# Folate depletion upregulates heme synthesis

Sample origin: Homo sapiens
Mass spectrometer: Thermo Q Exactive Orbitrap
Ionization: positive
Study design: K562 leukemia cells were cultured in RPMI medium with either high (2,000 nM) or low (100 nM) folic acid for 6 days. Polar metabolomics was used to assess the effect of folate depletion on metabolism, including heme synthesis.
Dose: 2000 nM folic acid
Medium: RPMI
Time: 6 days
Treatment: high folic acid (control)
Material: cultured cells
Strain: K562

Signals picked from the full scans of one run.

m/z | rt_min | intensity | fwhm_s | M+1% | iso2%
151.097 | 2.69 | 2.2e6 | 13 | - | -
133.050 | 2.69 | 2.0e6 | 19 | - | -
229.034 | 2.72 | 8.7e7 | 15 | 9 | 1
247.045 | 2.72 | 4.5e7 | 15 | 9 | 2
171.077 | 2.72 | 1.6e7 | 13 | 8 | 2
292.103 | 2.72 | 8.6e6 | 19 | 11 | 3
197.008 | 2.72 | 7.4e6 | 15 | 8 | -
264.071 | 2.72 | 4.1e6 | 15 | 9 | -
141.018 | 2.72 | 3.1e6 | 15 | - | -
345.093 | 2.72 | 2.6e6 | 19 | - | -
169.013 | 2.72 | 2.5e6 | 15 | - | -
215.019 | 2.72 | 2.4e6 | 15 | - | -
234.061 | 2.72 | 2.3e6 | 15 | - | -
251.016 | 2.72 | 1.8e6 | 15 | - | -
197.092 | 2.72 | 1.7e6 | 30 | - | -
328.066 | 2.72 | 1.7e6 | 17 | 17 | -
184.024 | 2.76 | 1.3e7 | 13 | 8 | -
155.118 | 2.76 | 3.6e6 | 15 | - | -
216.050 | 2.76 | 3.1e6 | 17 | 9 | -
266.087 | 2.76 | 2.5e6 | 26 | - | -
256.082 | 2.80 | 4.9e6 | 17 | 8 | -
229.082 | 2.80 | 4.6e6 | 21 | 11 | -
298.097 | 2.80 | 4.5e6 | 15 | 11 | -
169.097 | 2.83 | 2.0e7 | 13 | 10 | -
227.055 | 2.83 | 1.6e7 | 15 | 10 | -
224.056 | 2.83 | 7.6e6 | 17 | 9 | -
209.045 | 2.83 | 5.4e6 | 15 | 9 | -
281.063 | 2.83 | 3.7e6 | 15 | 12 | -
167.034 | 2.83 | 3.0e6 | 15 | 12 | -
241.071 | 2.83 | 2.7e6 | 15 | 9 | -
225.087 | 2.83 | 2.4e6 | 13 | 11 | -
228.051 | 2.83 | 2.2e6 | 17 | - | -
222.061 | 2.83 | 2.1e6 | 13 | - | -
111.055 | 2.83 | 2.1e6 | 13 | - | -
244.082 | 2.87 | 5.1e6 | 19 | 12 | -
304.139 | 2.87 | 2.3e6 | 17 | 13 | -
215.066 | 2.87 | 1.7e6 | 19 | - | -
155.082 | 2.90 | 6.8e7 | 11 | - | -
83.060 | 2.90 | 9.2e6 | 6 | - | -
137.071 | 2.94 | 1.0e7 | 17 | 7 | -
159.029 | 2.94 | 8.5e6 | 6 | - | -
187.054 | 2.94 | 5.0e6 | 15 | - | -
142.061 | 2.94 | 3.1e6 | 11 | - | -
114.019 | 2.94 | 2.0e6 | 13 | - | -
174.040 | 2.94 | 1.9e6 | 15 | - | -
110.035 | 2.94 | 1.8e6 | 13 | - | -
83.060 | 2.98 | 2.4e7 | 6 | 4 | -
156.085 | 2.98 | 5.4e6 | 15 | 5 | -
169.061 | 2.98 | 3.7e6 | 19 | 8 | -
275.040 | 2.98 | 3.2e6 | 21 | 13 | -
134.081 | 2.98 | 2.4e6 | 15 | - | -
196.061 | 3.01 | 1.7e6 | 15 | - | -
123.055 | 3.05 | 3.2e7 | 13 | 6 | -
157.061 | 3.05 | 7.1e6 | 19 | 6 | -
245.113 | 3.05 | 6.9e6 | 17 | 12 | -
139.050 | 3.05 | 5.6e6 | 13 | 7 | -
148.097 | 3.05 | 3.7e6 | 13 | 7 | -
90.055 | 3.08 | 1.0e7 | 15 | 4 | -
355.064 | 3.08 | 3.5e6 | 15 | 19 | -
291.119 | 3.12 | 1.1e7 | 26 | 12 | -
176.056 | 3.12 | 8.2e6 | 15 | 7 | -
141.102 | 3.12 | 7.9e6 | 13 | 7 | -
134.045 | 3.12 | 7.2e6 | 11 | 5 | -
246.170 | 3.12 | 4.7e6 | 15 | 12 | -
130.050 | 3.12 | 4.0e6 | 15 | - | -
188.092 | 3.12 | 2.5e6 | 17 | 9 | -
120.066 | 3.15 | 1.7e7 | 17 | 5 | -
103.047 | 3.15 | 3.6e6 | 11 | - | -
222.097 | 3.15 | 1.7e6 | 34 | - | -
192.087 | 3.19 | 3.8e7 | 13 | 8 | -
286.092 | 3.19 | 1.8e7 | 17 | 13 | 2
102.055 | 3.19 | 4.3e6 | 15 | 5 | -
292.106 | 3.19 | 3.3e6 | 15 | 7 | -
216.087 | 3.19 | 1.9e6 | 26 | - | -
261.061 | 3.19 | 1.7e6 | 15 | 14 | -
141.066 | 3.23 | 2.7e7 | 11 | 7 | -
143.082 | 3.23 | 2.6e6 | 13 | - | -
259.093 | 3.23 | 1.7e6 | 17 | - | -
201.087 | 3.26 | 3.3e6 | 15 | 9 | -
172.061 | 3.26 | 1.8e6 | 15 | - | -
234.097 | 3.30 | 6.1e6 | 22 | 10 | -
187.071 | 3.30 | 5.0e6 | 28 | 8 | -
185.056 | 3.30 | 4.2e6 | 17 | 8 | 9
173.056 | 3.30 | 1.8e6 | 11 | - | -
248.124 | 3.37 | 2.9e6 | 19 | 13 | -
272.060 | 3.37 | 2.7e6 | 19 | - | -
121.076 | 3.37 | 2.3e6 | 24 | - | -
430.099 | 3.37 | 2.3e6 | 15 | 13 | -
326.125 | 3.41 | 6.1e7 | 13 | 11 | 2
354.157 | 3.41 | 2.5e7 | 17 | 13 | 3
325.129 | 3.41 | 1.5e7 | 13 | - | -
309.099 | 3.41 | 1.4e7 | 13 | 12 | 2
353.160 | 3.41 | 6.3e6 | 17 | - | -
137.071 | 3.41 | 3.0e6 | 15 | 7 | -
315.071 | 3.41 | 2.8e6 | 17 | 16 | -
331.081 | 3.41 | 2.7e6 | 17 | 13 | -
232.082 | 3.41 | 2.5e6 | 19 | 11 | -
139.087 | 3.41 | 2.5e6 | 13 | - | -
171.029 | 3.41 | 2.3e6 | 15 | - | -
484.164 | 3.41 | 1.8e6 | 13 | - | -
308.103 | 3.42 | 3.4e6 | 13 | - | -
203.067 | 3.44 | 7.6e6 | 17 | 8 | -
151.060 | 3.44 | 5.7e6 | 11 | 6 | -
291.088 | 3.44 | 5.4e6 | 13 | 11 | -
133.050 | 3.44 | 4.3e6 | 11 | - | -
277.073 | 3.44 | 2.5e6 | 13 | 13 | -
173.042 | 3.44 | 2.0e6 | 15 | - | -
343.131 | 3.48 | 4.5e7 | 15 | 15 | 2
208.082 | 3.48 | 1.2e7 | 15 | 8 | -
342.134 | 3.48 | 1.1e7 | 15 | - | -
365.113 | 3.48 | 4.7e6 | 13 | 19 | -
225.040 | 3.48 | 2.6e6 | 19 | - | -
243.050 | 3.48 | 2.5e6 | 15 | - | -
185.101 | 3.48 | 2.4e6 | 13 | - | -
185.092 | 3.51 | 3.7e8 | 17 | 9 | -
167.082 | 3.51 | 3.1e7 | 17 | 8 | -
188.056 | 3.51 | 1.6e7 | 15 | 7 | -
207.074 | 3.51 | 1.6e7 | 15 | 6 | -
149.071 | 3.51 | 1.0e7 | 13 | - | -
169.061 | 3.51 | 6.7e6 | 15 | 7 | -
186.090 | 3.51 | 2.9e6 | 15 | - | -
193.078 | 3.51 | 1.9e6 | 15 | - | -
170.081 | 3.58 | 1.9e7 | 15 | 7 | -
271.110 | 3.58 | 8.0e6 | 11 | 12 | -
152.071 | 3.58 | 2.5e6 | 15 | - | -
270.113 | 3.58 | 1.8e6 | 13 | - | -
185.102 | 3.58 | 1.7e6 | 17 | - | -
113.071 | 3.62 | 5.8e8 | 11 | 0 | -
127.087 | 3.62 | 1.0e7 | 15 | 7 | 2
114.074 | 3.66 | 3.4e7 | 15 | 2 | -
95.061 | 3.66 | 2.2e7 | 15 | 5 | -
114.068 | 3.66 | 4.7e6 | 13 | 5 | -
113.068 | 3.69 | 3.9e6 | 6 | - | -
74.097 | 3.69 | 3.7e6 | 24 | - | -
171.077 | 3.73 | 7.9e6 | 6 | - | -
212.056 | 3.73 | 1.9e6 | 17 | - | -
168.029 | 3.73 | 1.8e6 | 22 | 9 | -
168.066 | 3.76 | 2.9e6 | 13 | 10 | -
217.064 | 3.80 | 6.1e6 | 24 | - | -
143.082 | 3.80 | 3.1e6 | 13 | 7 | -
186.076 | 3.80 | 2.1e6 | 17 | 9 | -
170.045 | 3.80 | 1.8e6 | 41 | 9 | -
171.077 | 3.84 | 1.8e7 | 15 | 8 | -
335.107 | 3.84 | 8.1e6 | 26 | 15 | -
150.076 | 3.84 | 5.3e6 | 26 | 6 | -
290.051 | 3.84 | 5.2e6 | 19 | 9 | -
217.082 | 3.84 | 4.2e6 | 17 | 9 | -
127.050 | 3.84 | 3.1e6 | 13 | 6 | -
243.098 | 3.84 | 2.3e6 | 19 | 13 | -
248.077 | 3.94 | 3.3e6 | 17 | 11 | -
153.066 | 3.94 | 2.9e6 | 19 | 8 | -
157.097 | 4.02 | 1.5e7 | 9 | - | -
141.066 | 4.02 | 1.7e6 | 32 | - | -
215.103 | 4.05 | 1.4e7 | 39 | 10 | 1
180.066 | 4.05 | 2.1e6 | 26 | - | -
252.108 | 4.05 | 1.8e6 | 17 | 9 | -
180.087 | 4.09 | 1.7e7 | 32 | 7 | 1
157.097 | 4.12 | 2.1e7 | 11 | 8 | -
99.055 | 4.16 | 1.9e6 | 13 | - | -
226.119 | 4.16 | 1.8e6 | 20 | 12 | -
161.056 | 4.20 | 1.3e7 | 15 | 5 | 7
203.053 | 4.23 | 6.1e6 | 13 | 7 | -
182.045 | 4.23 | 1.7e6 | 35 | 8 | -
127.050 | 4.30 | 2.1e6 | 13 | - | -
143.082 | 4.34 | 5.0e7 | 15 | 7 | -
125.071 | 4.34 | 3.1e6 | 15 | 8 | -
141.114 | 4.38 | 5.1e6 | 11 | 6 | -
239.064 | 4.38 | 3.5e6 | 11 | - | -
134.027 | 4.41 | 4.1e6 | 11 | - | -
120.066 | 4.41 | 2.5e6 | 22 | - | -
173.092 | 4.41 | 1.8e6 | 24 | - | -
217.082 | 4.45 | 3.5e7 | 19 | 9 | 1
199.072 | 4.45 | 1.7e7 | 19 | 8 | -
242.100 | 4.45 | 9.0e6 | 13 | 10 | -
208.082 | 4.45 | 6.5e6 | 17 | 8 | -
167.045 | 4.45 | 3.5e6 | 19 | - | -
137.035 | 4.45 | 2.8e6 | 17 | 8 | -
220.118 | 4.48 | 1.3e8 | 13 | 10 | 1
202.108 | 4.48 | 4.1e6 | 13 | 10 | -
204.051 | 4.48 | 1.9e6 | 13 | - | -
245.096 | 4.52 | 3.0e7 | 15 | 11 | 5
227.085 | 4.52 | 4.9e6 | 15 | 11 | -
267.077 | 4.52 | 2.3e6 | 17 | - | -
302.087 | 4.56 | 6.5e6 | 17 | 12 | -
186.076 | 4.56 | 3.3e6 | 15 | 9 | -
171.040 | 4.56 | 2.6e6 | 17 | 9 | -
359.059 | 4.56 | 1.8e6 | 17 | 13 | -
117.085 | 4.59 | 1.9e7 | 15 | 4 | 1
188.056 | 4.63 | 6.8e7 | 17 | 8 | 1
171.029 | 4.63 | 2.6e7 | 17 | 8 | 1
143.034 | 4.63 | 7.1e6 | 17 | 6 | -
126.019 | 4.63 | 4.9e6 | 9 | - | -
111.008 | 4.63 | 2.7e6 | 17 | 5 | -
212.056 | 4.63 | 1.9e6 | 19 | 11 | -
386.072 | 4.66 | 4.6e6 | 24 | 16 | -
241.155 | 4.66 | 2.3e6 | 22 | - | -
129.066 | 4.70 | 8.7e6 | 15 | 5 | -
192.087 | 4.70 | 6.6e6 | 26 | 7 | -
155.045 | 4.70 | 5.1e6 | 17 | 7 | -
158.045 | 4.70 | 2.8e6 | 17 | 9 | -
315.082 | 4.70 | 1.7e6 | 22 | 12 | -
216.050 | 4.74 | 6.8e6 | 22 | - | -
166.087 | 4.77 | 8.3e7 | 11 | 10 | -
120.081 | 4.81 | 8.0e7 | 15 | 9 | -
202.091 | 4.81 | 3.4e6 | 35 | - | -
103.054 | 4.81 | 2.8e6 | 15 | 9 | -
172.107 | 4.81 | 2.3e6 | 15 | - | -
176.114 | 4.84 | 8.8e6 | 17 | - | -
129.105 | 4.84 | 6.5e6 | 17 | - | -
223.069 | 4.84 | 4.6e6 | 17 | 9 | -
165.066 | 4.84 | 2.0e6 | 22 | - | -
126.101 | 4.84 | 1.9e6 | 15 | - | -
141.030 | 4.92 | 4.2e6 | 15 | 6 | -
256.082 | 4.92 | 1.8e6 | 19 | 11 | -
343.114 | 4.95 | 1.8e6 | 19 | 15 | -
156.066 | 4.95 | 1.7e6 | 24 | 7 | -
150.076 | 4.99 | 8.2e6 | 24 | 6 | -
246.061 | 4.99 | 5.3e6 | 20 | 9 | -
242.066 | 5.02 | 1.1e7 | 33 | 12 | 2
204.087 | 5.02 | 1.8e6 | 20 | 9 | -
201.087 | 5.10 | 3.8e7 | 37 | - | -
317.098 | 5.13 | 9.1e6 | 28 | 14 | 2
183.077 | 5.13 | 6.4e6 | 15 | 8 | -
173.092 | 5.28 | 4.7e7 | 11 | 8 | 1
86.096 | 5.31 | 1.3e7 | 6 | - | -
247.093 | 5.31 | 6.3e6 | 17 | 10 | -
104.071 | 5.31 | 2.7e6 | 19 | 5 | -
155.082 | 5.31 | 1.9e6 | 19 | 9 | -
173.056 | 5.35 | 2.6e6 | 17 | 6 | -
111.055 | 5.39 | 3.1e7 | 15 | 6 | -
129.066 | 5.39 | 1.7e7 | 15 | 5 | -
308.098 | 5.39 | 2.5e6 | 21 | 11 | -
132.102 | 5.42 | 1.1e8 | 17 | 6 | -
86.097 | 5.46 | 3.9e7 | 13 | 6 | -
139.119 | 5.46 | 3.5e6 | 17 | - | -
86.097 | 5.53 | 2.6e7 | 9 | - | -
159.077 | 5.53 | 1.9e6 | 15 | 6 | -
171.077 | 5.57 | 4.3e6 | 74 | 8 | -
158.045 | 5.57 | 2.5e6 | 15 | 7 | -
184.024 | 5.60 | 9.2e6 | 26 | 8 | -
148.061 | 5.60 | 2.4e6 | 37 | - | -
204.123 | 5.64 | 2.5e6 | 15 | 11 | -
186.076 | 5.67 | 2.2e6 | 22 | 10 | -
162.076 | 5.71 | 6.5e6 | 11 | - | -
277.103 | 5.78 | 2.0e6 | 32 | - | -
86.097 | 5.82 | 3.2e7 | 9 | 8 | -
259.093 | 5.82 | 4.3e6 | 30 | 11 | -
132.102 | 5.85 | 9.5e7 | 15 | 7 | -
86.097 | 5.89 | 4.4e7 | 11 | - | -
173.056 | 5.89 | 6.7e6 | 24 | - | -
139.119 | 5.89 | 3.4e6 | 13 | - | -
195.038 | 5.89 | 3.3e6 | 15 | 8 | -
304.150 | 5.89 | 3.2e6 | 13 | 13 | -
118.086 | 5.93 | 5.5e7 | 15 | 6 | -
150.059 | 6.11 | 1.9e7 | 9 | - | -
188.071 | 6.18 | 1.4e7 | 20 | 12 | -
205.097 | 6.18 | 9.2e6 | 20 | 12 | -
231.098 | 6.18 | 7.0e6 | 54 | 10 | 1
150.059 | 6.22 | 2.6e7 | 13 | 5 | 5
133.032 | 6.22 | 8.2e6 | 20 | 4 | 4
104.053 | 6.22 | 2.2e6 | 20 | - | -
253.080 | 6.22 | 2.1e6 | 22 | 11 | -
203.103 | 6.25 | 1.7e7 | 17 | 8 | 1
185.056 | 6.33 | 2.1e6 | 28 | 9 | -
124.087 | 6.36 | 2.4e6 | 28 | 7 | -
159.077 | 6.40 | 3.8e6 | 9 | - | -
146.165 | 6.43 | 2.2e6 | 46 | 8 | -
141.066 | 6.51 | 5.3e6 | 15 | 7 | -
242.114 | 6.54 | 6.3e6 | 11 | 10 | -
102.055 | 6.54 | 2.8e6 | 43 | 5 | -
329.050 | 6.58 | 1.1e8 | 9 | 15 | 2
271.092 | 6.58 | 4.0e7 | 9 | 12 | 2
374.108 | 6.58 | 3.1e7 | 9 | 16 | 3
346.077 | 6.58 | 2.3e7 | 9 | 14 | 3
130.050 | 6.58 | 1.1e7 | 11 | 6 | -
448.109 | 6.58 | 5.3e6 | 11 | 18 | -
171.040 | 6.58 | 5.3e6 | 11 | - | -
333.093 | 6.58 | 4.4e6 | 11 | 13 | -
127.050 | 6.58 | 3.7e6 | 9 | - | -
201.087 | 6.58 | 3.5e6 | 11 | 8 | -
367.006 | 6.58 | 3.1e6 | 11 | - | -
336.092 | 6.58 | 3.0e6 | 11 | 11 | -
109.040 | 6.58 | 2.8e6 | 9 | - | -
156.029 | 6.58 | 2.3e6 | 11 | - | -
189.087 | 6.58 | 2.0e6 | 9 | - | -
432.114 | 6.58 | 1.9e6 | 11 | - | -
153.030 | 6.58 | 1.9e6 | 9 | - | -
351.032 | 6.61 | 1.6e7 | 11 | 14 | 3
120.066 | 6.61 | 2.9e6 | 33 | - | -
148.061 | 6.61 | 1.9e6 | 9 | - | -
198.040 | 6.65 | 1.9e6 | 17 | 9 | -
189.040 | 6.69 | 2.3e7 | 13 | 7 | 1
129.018 | 6.69 | 1.1e7 | 13 | 5 | -
211.022 | 6.69 | 3.7e6 | 11 | 7 | -
205.119 | 6.69 | 3.4e6 | 13 | 8 | -
204.051 | 6.69 | 1.9e6 | 13 | 11 | -
194.049 | 6.83 | 1.8e6 | 33 | - | -
157.061 | 6.87 | 4.7e6 | 15 | 6 | -
292.049 | 6.87 | 3.5e6 | 13 | 10 | 5
289.055 | 6.90 | 4.9e6 | 15 | 12 | 2
334.113 | 6.90 | 2.3e6 | 13 | 13 | -
208.082 | 6.90 | 2.0e6 | 22 | 8 | -
72.081 | 6.94 | 6.9e6 | 7 | - | -
406.135 | 6.94 | 2.0e6 | 11 | 17 | -
173.056 | 6.98 | 2.6e6 | 17 | 7 | -
118.086 | 7.01 | 4.0e7 | 15 | 6 | -
72.081 | 7.01 | 9.7e6 | 11 | 5 | -
124.100 | 7.01 | 2.6e6 | 13 | - | -
195.038 | 7.01 | 1.7e6 | 17 | 5 | -
127.050 | 7.05 | 2.0e6 | 13 | 5 | -
129.066 | 7.12 | 3.4e6 | 15 | 5 | -
256.045 | 7.12 | 1.7e6 | 13 | 11 | -
116.071 | 7.16 | 2.1e8 | 7 | - | -
177.051 | 7.19 | 4.0e6 | 15 | 7 | -
145.025 | 7.19 | 2.9e6 | 15 | - | -
116.065 | 7.19 | 2.2e6 | 15 | - | -
261.108 | 7.23 | 6.9e6 | 22 | 11 | -
116.075 | 7.23 | 2.7e6 | 17 | - | -
70.065 | 7.27 | 1.4e7 | 11 | 9 | -
117.074 | 7.30 | 3.4e7 | 15 | 2 | 1
122.085 | 7.30 | 5.6e6 | 15 | - | -
116.067 | 7.30 | 4.4e6 | 15 | - | -
116.075 | 7.30 | 3.9e6 | 13 | - | -
118.075 | 7.30 | 2.7e6 | 17 | 9 | -
241.155 | 7.34 | 3.4e6 | 15 | 13 | -
146.165 | 7.34 | 3.1e6 | 30 | - | -
269.074 | 7.37 | 1.9e6 | 11 | 10 | -
247.093 | 7.45 | 1.1e7 | 17 | 11 | 1
206.103 | 7.48 | 4.7e6 | 15 | 9 | -
182.081 | 7.52 | 4.5e7 | 17 | 10 | -
165.055 | 7.52 | 1.5e7 | 15 | 9 | -
136.076 | 7.52 | 1.3e7 | 15 | 11 | -
123.044 | 7.52 | 5.9e6 | 17 | 9 | -
119.049 | 7.52 | 3.9e6 | 13 | 7 | -
147.044 | 7.52 | 3.5e6 | 17 | 11 | -
192.109 | 7.52 | 3.2e6 | 15 | - | -
478.113 | 7.52 | 2.6e6 | 13 | 19 | -
175.072 | 7.59 | 7.4e6 | 13 | 7 | -
189.087 | 7.66 | 4.7e6 | 15 | 7 | -
122.081 | 7.66 | 2.8e6 | 15 | 4 | -
257.027 | 7.70 | 3.4e6 | 13 | 8 | -
318.082 | 7.73 | 5.4e6 | 13 | 13 | 2
162.113 | 7.77 | 9.3e6 | 13 | 8 | -
89.035 | 7.81 | 3.2e7 | 7 | - | -
146.118 | 7.81 | 1.8e6 | 13 | 8 | -
366.133 | 7.81 | 1.8e6 | 13 | 14 | -
89.035 | 7.88 | 7.5e7 | 11 | 2 | -
177.062 | 7.88 | 5.5e6 | 9 | 5 | -
146.165 | 7.88 | 2.5e6 | 35 | - | -
385.129 | 7.91 | 2.9e6 | 15 | 15 | -
200.103 | 7.91 | 2.8e6 | 24 | 8 | -
261.108 | 7.99 | 3.0e7 | 13 | 11 | 1
175.072 | 7.99 | 4.0e6 | 13 | 6 | -
173.092 | 8.02 | 1.8e6 | 15 | 8 | -
188.035 | 8.06 | 2.1e6 | 11 | 6 | -
166.054 | 8.13 | 4.3e7 | 17 | 5 | 5
225.048 | 8.13 | 2.7e6 | 11 | 6 | -
172.067 | 8.17 | 1.3e7 | 15 | - | -
149.027 | 8.17 | 6.7e6 | 15 | 5 | 4
204.087 | 8.17 | 2.1e6 | 11 | - | -
154.044 | 8.17 | 1.9e6 | 15 | - | -
203.067 | 8.20 | 1.7e7 | 13 | 8 | -
185.056 | 8.20 | 7.8e6 | 13 | 8 | -
167.045 | 8.20 | 2.7e6 | 13 | - | -
214.071 | 8.20 | 2.3e6 | 13 | 11 | -
137.035 | 8.20 | 2.2e6 | 13 | - | -
374.070 | 8.20 | 2.0e6 | 26 | 12 | -
178.071 | 8.24 | 1.4e7 | 11 | 7 | -
247.057 | 8.24 | 8.9e6 | 11 | 6 | -
175.119 | 8.24 | 2.0e6 | 17 | - | -
269.040 | 8.24 | 2.0e6 | 13 | - | -
300.071 | 8.24 | 1.9e6 | 19 | - | -
116.071 | 8.27 | 2.2e8 | 9 | 6 | -
182.081 | 8.27 | 1.8e7 | 9 | - | -
118.086 | 8.27 | 1.6e7 | 9 | 5 | -
185.092 | 8.27 | 9.0e6 | 9 | - | -
314.054 | 8.27 | 6.6e6 | 9 | 9 | -
171.113 | 8.27 | 5.8e6 | 9 | 9 | -
132.102 | 8.27 | 5.3e6 | 9 | - | -
165.055 | 8.27 | 5.1e6 | 9 | - | -
136.076 | 8.27 | 5.0e6 | 9 | - | -
159.027 | 8.27 | 4.3e6 | 19 | - | -
247.092 | 8.27 | 3.7e6 | 9 | 9 | -
104.071 | 8.27 | 2.9e6 | 24 | - | -
271.092 | 8.27 | 2.6e6 | 9 | - | -
190.108 | 8.27 | 2.2e6 | 9 | - | -
318.082 | 8.27 | 2.1e6 | 9 | - | -
311.029 | 8.27 | 2.1e6 | 13 | 11 | -
152.048 | 8.27 | 2.0e6 | 80 | - | -
201.087 | 8.27 | 1.9e6 | 22 | - | -
319.009 | 8.27 | 1.8e6 | 11 | - | -
202.180 | 8.27 | 1.7e6 | 63 | - | -
332.064 | 8.27 | 1.7e6 | 9 | - | -
303.049 | 8.35 | 3.0e6 | 19 | 9 | -
331.077 | 8.38 | 2.0e7 | 15 | 13 | 2
298.094 | 8.45 | 9.4e6 | 11 | 9 | -
212.056 | 8.45 | 8.7e6 | 11 | 9 | -
238.056 | 8.45 | 5.0e6 | 11 | 7 | 5
297.098 | 8.45 | 2.3e6 | 11 | - | -
212.095 | 8.49 | 2.3e7 | 19 | 7 | 5
